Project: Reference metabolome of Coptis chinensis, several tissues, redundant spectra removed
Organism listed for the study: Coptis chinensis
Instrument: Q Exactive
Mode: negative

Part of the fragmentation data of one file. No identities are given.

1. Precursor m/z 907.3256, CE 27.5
87.0087,34; 93.0345,151; 111.0449,54; 134.0374,346; 149.0607,80; 155.0352,39; 173.0454,121; 191.0563,787;
193.0507,966; 367.1037,1000

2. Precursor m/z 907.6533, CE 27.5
281.2488,1000

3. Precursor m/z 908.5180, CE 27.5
99.9258,44; 116.9285,1000; 117.0192,35; 908.5118,95

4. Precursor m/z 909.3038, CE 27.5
123.0452,509; 137.0608,23; 166.0272,32; 181.0507,1000; 225.0406,529

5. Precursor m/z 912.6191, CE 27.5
121.0295,1000; 130.0869,24; 225.1613,89; 338.2445,20; 481.1719,20; 482.1764,30; 790.5823,629; 912.6163,478

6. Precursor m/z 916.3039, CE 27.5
145.0296,194; 162.0323,250; 164.0480,168; 190.0272,271; 205.0506,487; 221.0821,172; 223.0613,375; 265.0720,293;
563.1774,528; 581.1885,1000

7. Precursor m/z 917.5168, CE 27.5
78.9589,54; 152.9958,260; 227.0322,35; 255.2330,1000; 433.2383,23; 483.2731,686

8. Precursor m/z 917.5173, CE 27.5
78.9590,30; 152.9958,173; 255.2332,1000; 433.2382,30; 483.2736,522

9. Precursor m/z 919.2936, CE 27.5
111.0087,591; 148.0530,147; 178.0508,204; 297.1004,213; 312.1244,1000; 370.0723,233; 474.1775,360; 586.1938,150;
807.2776,192; 919.2921,251

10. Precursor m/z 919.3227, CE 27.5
93.0346,92; 134.0374,81; 137.0244,25; 155.0353,33; 173.0455,1000; 191.0573,21; 193.0511,180; 367.1041,480

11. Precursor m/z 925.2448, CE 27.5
73.0294,31; 99.9257,38; 116.9285,1000; 117.0192,98

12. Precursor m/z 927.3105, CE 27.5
283.0979,286; 297.0637,198; 301.1086,281; 323.0788,381; 341.0899,196; 473.1084,49; 563.1569,58; 607.1824,111;
625.1923,732; 927.3053,1000

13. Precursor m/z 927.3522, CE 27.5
71.0138,40; 89.0244,69; 101.0244,49; 164.0480,68; 190.0273,160; 205.0508,666; 223.0615,117; 469.1721,1000;
695.2547,47; 769.2964,47

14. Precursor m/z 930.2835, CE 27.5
308.0568,992; 323.0802,508; 338.1038,1000

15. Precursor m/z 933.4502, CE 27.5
85.0294,44; 97.0658,30; 171.1026,110; 183.1389,36; 211.1341,265; 221.1185,43; 229.1446,215; 239.1288,39;
291.1965,48; 327.2180,1000

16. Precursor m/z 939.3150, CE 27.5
93.0345,92; 111.0450,28; 134.0374,84; 137.0245,42; 149.0605,21; 155.0351,47; 173.0455,1000; 193.0507,181;
367.1036,521

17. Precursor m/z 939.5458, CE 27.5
78.9590,274; 96.9696,34; 152.9958,1000; 171.0062,31; 255.2328,30; 279.2334,52; 409.2363,596; 529.3035,77

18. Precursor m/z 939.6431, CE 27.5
130.0873,7; 225.1604,16; 338.2448,5; 903.6564,6; 939.6431,1000

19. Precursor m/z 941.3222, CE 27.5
190.0260,19; 191.0351,26; 205.0504,27; 469.1707,61; 561.1971,74; 567.2039,28; 793.2849,23; 807.3124,27;
891.3228,24; 941.3177,1000

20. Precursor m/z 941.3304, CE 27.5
87.0087,48; 93.0345,201; 111.0451,42; 134.0372,26; 173.0456,150; 191.0563,1000; 193.0504,71; 367.1038,674

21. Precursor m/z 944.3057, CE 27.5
113.0244,237; 149.0243,30; 164.0480,93; 175.0037,31; 190.0273,346; 205.0507,1000; 208.0368,28; 223.0615,109;
469.1719,905; 474.1256,44

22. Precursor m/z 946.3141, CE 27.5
149.0243,58; 164.0479,203; 223.0611,216; 308.0566,1000; 323.0803,525; 338.1038,993; 607.2036,346

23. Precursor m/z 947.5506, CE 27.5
78.9590,294; 152.9958,1000; 171.0062,34; 279.2337,29; 433.2362,622

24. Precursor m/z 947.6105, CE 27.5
78.9590,35; 140.0115,41; 196.0381,80; 255.2331,1000; 452.2787,601

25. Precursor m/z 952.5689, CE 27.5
78.9590,314; 96.9695,31; 152.9959,1000; 171.0067,29; 279.2335,24; 433.2365,630; 952.5669,25

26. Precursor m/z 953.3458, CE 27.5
149.0245,99; 150.0322,237; 164.0478,151; 165.0556,309; 190.0273,359; 191.0353,66; 205.0506,521; 223.0613,128;
756.2686,58; 953.3445,1000

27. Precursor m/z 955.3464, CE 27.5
164.0478,83; 190.0273,159; 191.0350,115; 205.0506,481; 221.0822,166; 223.0612,307; 237.0774,80; 265.0717,368;
469.1727,80; 485.1670,1000

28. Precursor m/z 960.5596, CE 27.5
78.9591,24; 152.9959,199; 227.0334,37; 255.2332,1000; 483.2735,665

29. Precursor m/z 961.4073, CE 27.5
171.1027,249; 201.1136,39; 221.1548,222; 239.1654,193; 251.1654,52; 283.0614,92; 291.1970,111; 309.2071,71;
325.2031,48; 327.2179,1000

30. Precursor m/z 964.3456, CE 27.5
89.0243,29; 99.0088,35; 135.0453,135; 322.1090,20; 340.1192,1000; 461.1671,96; 502.1721,513

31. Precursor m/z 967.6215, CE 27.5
72.9930,138; 75.0086,139; 287.2230,1000

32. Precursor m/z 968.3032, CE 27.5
79.9573,20; 96.9601,1000; 448.1080,106

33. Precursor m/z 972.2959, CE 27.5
134.0374,768; 149.0607,149; 175.0401,128; 193.0507,1000; 233.0481,71; 283.0612,58; 320.0569,71; 336.0883,130;
380.0780,75; 591.2095,798

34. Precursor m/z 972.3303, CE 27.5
71.0138,314; 115.0036,1000; 329.1397,23

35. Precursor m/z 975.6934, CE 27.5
487.3434,1000

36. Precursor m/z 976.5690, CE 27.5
78.9590,351; 96.9696,30; 152.9958,1000; 171.0065,29; 279.2327,29; 433.2364,621; 976.5814,34

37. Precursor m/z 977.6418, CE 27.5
141.1285,82; 155.1438,34; 249.2225,112; 295.2278,1000; 681.4047,23

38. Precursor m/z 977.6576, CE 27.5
279.2331,1000

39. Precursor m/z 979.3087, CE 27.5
93.0344,94; 111.0453,30; 134.0374,86; 137.0246,45; 149.0602,20; 155.0350,35; 173.0455,1000; 193.0506,175;
367.1037,515

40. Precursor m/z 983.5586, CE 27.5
136.0529,25; 245.1909,39; 263.2017,322; 289.1812,191; 307.1917,1000

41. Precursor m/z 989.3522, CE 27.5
87.0087,45; 93.0345,191; 111.0451,44; 134.0374,23; 173.0454,105; 191.0563,1000; 193.0506,66; 367.1036,644

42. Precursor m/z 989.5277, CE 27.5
80.9651,114; 94.9808,44; 148.9915,28; 152.9854,32; 152.9970,26; 164.9862,73; 206.9978,24; 225.0076,186;
299.0447,38; 555.2850,1000

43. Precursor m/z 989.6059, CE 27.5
89.0245,53; 101.0242,49; 171.1023,62; 201.1134,494; 277.2170,197; 295.2284,39; 313.2388,1000; 397.1356,156;
415.1482,76; 675.3598,142

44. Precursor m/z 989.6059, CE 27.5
249.2226,461; 293.2127,310; 311.2232,1000

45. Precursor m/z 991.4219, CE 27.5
96.9600,201; 505.2636,1000; 991.4220,586

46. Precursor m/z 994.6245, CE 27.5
78.9591,41; 140.0117,27; 196.0380,100; 281.2488,1000; 478.2944,641

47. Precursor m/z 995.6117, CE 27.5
78.9591,57; 140.0120,38; 196.0381,99; 214.0489,24; 279.2332,1000; 476.2789,701

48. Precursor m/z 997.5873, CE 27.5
78.9590,27; 152.9958,199; 227.0330,36; 255.2331,1000; 483.2732,703

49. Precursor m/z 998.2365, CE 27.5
233.0482,134; 234.0561,311; 260.0351,130; 262.0511,1000; 290.0463,818; 291.0541,175; 318.0415,161; 319.0489,401;
320.0568,978; 364.0467,576

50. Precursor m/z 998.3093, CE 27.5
87.0087,48; 93.0345,223; 111.0450,45; 134.0372,31; 173.0454,109; 191.0562,1000; 193.0505,82; 367.1036,534
